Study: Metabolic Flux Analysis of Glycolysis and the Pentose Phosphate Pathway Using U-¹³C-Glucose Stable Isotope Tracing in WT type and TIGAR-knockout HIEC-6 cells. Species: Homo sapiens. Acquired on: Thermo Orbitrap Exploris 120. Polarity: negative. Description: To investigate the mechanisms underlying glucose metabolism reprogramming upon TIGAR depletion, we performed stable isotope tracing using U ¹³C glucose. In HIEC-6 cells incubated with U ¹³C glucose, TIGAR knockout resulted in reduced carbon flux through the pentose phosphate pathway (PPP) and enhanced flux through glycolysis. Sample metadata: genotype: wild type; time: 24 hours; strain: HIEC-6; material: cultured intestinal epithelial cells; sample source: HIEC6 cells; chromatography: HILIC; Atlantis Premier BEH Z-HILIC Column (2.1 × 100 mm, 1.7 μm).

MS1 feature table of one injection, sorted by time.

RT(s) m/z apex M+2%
352 117.9287 7.9e5 -
352 238.9688 2.6e5 -
352 114.9341 3.2e5 -
352 191.9838 5.6e5 -
352 316.7791 5.1e5 -
352 256.8617 4.1e5 -
352 176.8952 3.1e5 -
352 275.8722 2.4e5 -
352 274.8722 1.3e6 -
352 445.0531 1.2e6 -
352 199.8510 9.1e5 -
352 158.9391 7.7e5 -
352 467.0912 2.2e5 -
352 317.7792 2.2e5 -
353 292.8367 5.7e5 -
353 258.0200 2.6e5 -
353 215.8594 2.4e5 -
353 358.9485 2.1e5 -
353 154.9656 5.3e5 -
353 192.9114 3.9e5 -
353 165.0193 3.6e5 -
353 99.9257 2.8e5 -
353 135.8948 6.4e5 -
353 296.8291 4.1e5 -
353 200.8512 2.4e5 -
354 130.0227 8.3e5 -
354 129.0193 5.9e5 -
354 121.0295 2.9e5 -
354 154.9656 7.7e5 -
354 111.0088 3.2e5 -
354 85.0295 8.2e5 -
354 175.0159 4.9e5 29
354 173.0091 4.2e5 -
354 265.0426 4.1e5 -
354 112.0121 3.4e5 -
354 87.0362 2.8e5 -
354 132.0294 2.8e5 -
355 86.0328 1.0e6 -
355 88.0395 2.9e5 -
355 395.9817 2.3e5 -
355 115.0037 1.9e5 -
355 141.0169 9.9e5 -
355 135.8948 6.9e5 -
355 296.0565 2.9e5 -
356 180.8421 2.4e5 -
356 239.0166 2.4e5 -
356 117.9287 9.2e5 -
356 192.9114 6.0e5 -
356 354.9573 2.8e5 -
356 178.8441 2.4e5 -
357 117.9288 9.8e5 -
357 138.9707 5.7e5 -
357 94.9808 3.1e5 -
357 158.9391 7.0e5 -
357 176.8953 7.5e5 -
357 290.9955 2.4e5 -
358 117.9287 1.1e6 -
358 114.9341 4.5e5 -
358 350.8605 2.4e5 -
358 395.9817 1.9e5 -
359 135.8948 8.8e5 -
359 271.9261 4.6e5 -
359 296.0565 3.0e5 -
359 197.5676 2.4e5 -
359 440.1324 9.9e5 -
359 176.8956 7.8e5 -
359 219.5625 4.7e5 -
359 540.0577 2.6e5 -
360 114.9341 5.5e5 -
360 189.0517 3.7e5 -
360 192.9114 8.3e5 -
360 141.0169 1.1e6 -
360 191.9839 6.5e5 -
361 176.8953 9.0e5 -
361 168.9894 3.3e5 -
361 273.8831 6.0e5 -
361 190.9860 2.6e5 -
361 274.8800 2.2e5 -
362 118.9269 3.8e5 -
362 327.0705 2.1e5 -
362 117.9287 1.4e6 -
362 114.9341 6.3e5 -
362 168.0431 5.5e5 -
363 135.8948 9.3e5 -
363 78.9590 2.0e6 -
363 192.9114 1.3e6 -
363 191.9839 5.8e5 -
363 133.0143 3.4e5 -
364 176.8953 1.2e6 -
364 236.9528 6.1e5 -
364 118.9269 4.0e5 -
364 304.9791 3.6e5 -
364 541.0857 4.1e5 -
364 236.9768 3.3e5 -
364 117.9287 1.5e6 -
364 192.9114 1.2e6 -
364 141.0169 1.0e6 -
364 158.9391 1.1e6 -
364 168.0431 1.0e6 -
365 177.9031 3.5e5 -
365 196.9044 3.7e5 -
365 201.0255 2.8e5 -
365 242.0799 2.4e5 -
366 78.9590 1.8e6 -
366 191.9839 6.8e5 -
366 133.0143 3.1e5 -
366 114.9341 7.3e5 -
366 192.9117 1.0e6 -
366 265.0426 8.5e5 -
366 177.9031 3.1e5 -
367 141.0170 8.6e5 -
367 158.9391 9.9e5 -
367 316.8901 2.7e5 -
367 218.8519 1.6e6 -
367 199.8510 1.5e6 -
367 274.8723 6.2e5 -
367 364.9677 5.9e5 -
367 200.8512 3.3e5 -
367 98.9557 3.1e5 -
367 216.8607 2.1e5 -
367 317.7792 9.3e5 -
367 178.8843 6.6e5 -
367 197.8949 4.9e5 -
367 314.7846 4.6e5 -
367 216.8471 2.1e5 -
367 279.8097 1.9e5 -
368 356.7868 3.0e5 -
368 516.1067 1.4e6 26
368 135.8948 1.4e6 -
368 177.8881 1.2e6 -
368 181.8784 9.3e5 -
368 114.9341 7.1e5 -
368 132.9002 6.1e5 -
368 97.9595 4.8e5 -
368 176.9169 3.7e5 -
368 371.7943 3.3e5 -
368 318.8676 2.9e5 -
368 251.8450 2.9e5 -
368 456.8081 2.7e5 -
368 212.9009 2.3e5 -
368 79.9573 2.2e5 -
368 272.8291 2.0e5 -
368 202.0743 1.9e5 -
368 117.9287 1.6e6 -
368 276.8422 1.4e6 -
368 202.0788 1.3e6 -
368 203.0866 9.4e5 -
368 99.9257 7.1e5 -
368 213.8988 5.8e5 -
368 348.8146 4.6e5 60
368 614.0741 4.6e5 -
368 236.8836 2.6e5 -
368 195.9269 2.5e5 -
368 250.8471 2.5e5 -
368 469.7616 2.1e5 -
369 181.8810 6.7e5 -
369 174.9374 6.4e5 -
369 349.8124 5.1e5 -
369 336.8588 4.4e5 -
369 178.8441 3.5e5 -
369 115.9207 2.3e5 -
369 370.7966 2.1e5 52
369 274.8627 2.0e5 -
369 135.8949 1.1e6 45
369 201.0710 6.9e5 -
369 404.9042 3.3e5 -
369 491.7435 2.0e5 -
369 180.8421 3.9e5 -
369 168.9111 3.0e5 -
369 374.7974 2.9e5 -
370 117.9287 1.7e6 -
370 292.8367 1.5e6 -
370 278.8096 1.0e6 -
370 234.8199 7.2e5 -
370 132.9002 6.2e5 -
370 218.9422 4.0e5 -
370 599.1118 2.9e5 -
370 236.8169 2.7e5 -
370 336.8781 2.5e5 -
370 276.8205 1.5e6 8
370 135.8948 1.5e6 -
370 314.7846 5.7e5 -
370 372.8084 4.2e5 -
370 274.8257 2.1e5 -
370 376.7459 1.9e5 -
370 215.8595 3.7e5 -
370 297.8288 2.3e5 -
370 594.0952 2.3e5 -
371 176.8953 9.5e5 -
371 177.9031 3.6e5 -
371 96.9696 1.1e6 -
372 141.0169 9.7e5 -
372 99.9257 3.8e5 -
372 177.9031 3.1e5 -
372 176.8953 1.0e6 -
372 191.9838 5.6e5 -
372 213.9083 2.9e5 -
373 192.9114 1.1e6 -
374 192.9114 1.2e6 -
374 132.9002 5.1e5 -
374 485.1988 3.2e5 -
374 176.8953 9.5e5 -
374 194.9099 3.1e5 -
375 191.9839 6.1e5 -
376 141.0169 7.8e5 -
376 114.9341 6.4e5 -
376 178.8842 3.6e5 -
376 168.9893 3.6e5 -
376 197.8949 3.1e5 -
376 78.9590 1.6e6 -
376 96.9696 8.9e5 -
377 317.7792 3.4e5 -
377 191.0197 3.9e5 -
377 427.8515 3.0e5 -
377 565.4145 2.7e5 -
377 193.0264 2.5e5 -
377 280.9493 6.2e5 -
377 482.9395 4.6e5 -
377 584.8879 3.6e5 -
377 218.9422 3.2e5 -
377 432.8682 2.4e5 -
377 660.8832 2.4e5 -
377 527.9578 2.1e5 -
377 134.0473 1.4e6 -
377 296.8202 7.0e5 7
377 426.0222 6.3e5 -
377 431.0389 5.3e5 -
377 280.4504 3.7e5 -
377 265.9837 3.0e5 -
377 111.0088 2.6e5 -
377 486.9589 2.5e5 -
377 510.0019 2.2e5 -
377 392.9032 2.2e5 -
377 626.9464 2.1e5 -
377 588.9813 2.1e5 -
378 78.9590 1.8e6 -
378 561.9082 1.6e6 -
378 566.9252 1.3e6 -
378 158.9391 1.3e6 -
378 201.0255 7.8e5 18
378 592.9958 6.5e5 -
378 283.4577 5.6e5 -
378 217.0030 5.3e5 -
378 282.9588 4.0e5 -
378 194.9009 3.4e5 -
378 263.4753 3.2e5 -
378 256.8617 3.1e5 -
378 193.0264 3.0e5 -
378 621.9294 2.2e5 -
378 275.8722 2.0e5 -
378 198.8932 2.0e5 -
378 481.0003 1.1e6 -
378 274.8722 1.0e6 -
378 178.8843 9.1e5 -
378 197.8950 6.8e5 -
378 191.0197 4.9e5 -
378 527.9703 4.8e5 -
378 589.9047 3.3e5 -
378 200.8512 3.2e5 -
378 481.9419 3.2e5 -
378 487.9563 3.7e5 -
378 532.9872 3.3e5 -
378 429.0938 2.6e5 -
378 525.0060 2.5e5 -
379 481.9978 1.3e6 27
379 192.9114 8.6e5 -
379 587.9790 7.5e5 -
379 482.9950 3.9e5 27
379 141.0169 6.0e5 -
379 447.0626 3.5e5 28
379 229.0466 3.0e5 -
379 346.9824 2.8e5 -
379 194.9010 2.5e5 -
379 583.8901 2.1e5 -
379 338.0664 1.6e6 5
379 437.9916 5.7e5 21
379 340.0730 5.0e5 22
379 132.9002 4.7e5 -
380 192.9114 9.0e5 -
380 386.0333 6.1e5 24
380 216.8472 2.0e5 -
380 134.0473 9.2e5 -
380 141.0169 6.6e5 -
381 114.9341 5.5e5 -
381 194.9006 2.1e5 -
381 117.9287 1.3e6 -
381 141.0169 7.7e5 -
382 132.9002 5.2e5 -
382 99.9257 4.1e5 -
383 96.9696 7.8e5 -
383 191.9838 4.8e5 -
383 271.0572 2.1e5 -
383 196.8948 1.2e6 -
383 316.7790 9.3e5 -
383 176.8953 8.7e5 -
383 316.8901 4.1e5 9
383 99.9257 3.8e5 -
383 388.9930 2.7e5 -
384 117.9287 1.5e6 -
384 78.9590 8.2e5 -
384 376.0432 7.1e5 23
384 358.0747 4.4e5 -
384 137.8918 4.0e5 -
384 410.9783 3.5e5 -
384 216.8476 1.9e5 -
384 359.0780 1.9e5 -
384 409.9809 6.4e5 -
384 132.9002 4.8e5 -
384 411.9762 2.4e5 -
384 398.0251 2.1e5 28
384 135.8948 1.2e6 -
384 158.9391 9.9e5 -
384 192.9114 9.5e5 -
384 141.0169 9.4e5 -
384 114.9341 6.3e5 -
384 118.9269 4.3e5 -
385 176.8952 8.7e5 -
385 96.9696 6.7e5 -
385 191.9838 5.4e5 -
385 99.9257 4.2e5 -
386 132.9002 4.9e5 -
386 135.8948 1.1e6 -
386 216.8571 2.7e5 -
386 137.8918 4.5e5 -
387 191.9838 5.6e5 -
387 132.9003 5.5e5 -
387 168.9893 3.4e5 -
387 747.0850 2.5e5 -
387 135.8948 1.2e6 -
388 176.8953 8.8e5 -
388 158.9391 8.5e5 -
388 78.9590 5.7e5 -
388 117.9287 1.5e6 -
388 114.9341 7.4e5 -
388 168.9893 3.6e5 -
389 141.0169 1.0e6 -
389 132.9002 5.1e5 -
389 114.9340 6.6e5 -
390 118.9269 4.1e5 -
390 238.8357 1.9e5 -
390 211.9292 1.9e5 -
391 117.9287 1.6e6 -
391 135.8948 1.2e6 -
391 236.9712 1.2e6 2
391 141.0169 1.1e6 -
391 78.9590 5.5e5 -
391 132.9002 5.1e5 -
391 137.8918 4.0e5 -
391 213.9083 1.9e5 -
391 134.0473 2.2e5 -
392 114.9341 7.1e5 -
392 191.9839 6.1e5 -
393 168.9894 3.9e5 -
393 118.9269 3.8e5 -
393 99.9257 3.7e5 -
393 117.9287 1.5e6 -
393 192.9114 1.1e6 -
393 190.9860 2.1e5 -
394 176.8953 9.5e5 -
394 196.8948 2.7e5 -
395 158.9391 1.2e6 -
395 135.8948 1.1e6 -
395 191.0197 3.2e5 -
396 316.8900 5.2e5 12
396 96.9696 4.9e5 -
396 128.0353 4.0e5 -
396 193.0264 5.6e5 -
396 690.0446 4.7e5 -
396 680.0574 1.9e5 -
397 689.0463 4.2e5 -
397 114.9493 3.7e5 -
397 669.5683 1.9e5 -
397 670.0703 1.9e6 34
397 333.0286 9.0e5 -
397 128.0353 5.3e5 -
397 338.0487 3.5e5 28
397 655.1088 3.5e5 -
397 335.0294 2.0e5 -
397 711.0697 1.1e6 -
397 669.0608 1.1e6 -
397 272.0888 9.1e5 -
397 713.0773 6.0e5 36
397 306.0673 5.9e5 30
397 307.0754 5.6e5 -
397 361.9962 5.3e5 -
397 306.0767 4.6e5 39
397 334.0319 4.3e5 -
397 363.9915 2.5e5 -
397 274.0956 2.5e5 -
397 306.0720 1.3e6 -
397 633.1266 1.3e6 -
397 191.0197 1.2e6 -
397 362.9940 1.0e6 27
397 635.1341 6.7e5 -
397 159.9392 3.0e5 -
397 637.1410 2.6e5 -
398 305.5706 8.1e5 -
398 193.0264 6.7e5 23
398 111.0088 5.2e5 -
398 334.0264 4.8e5 -
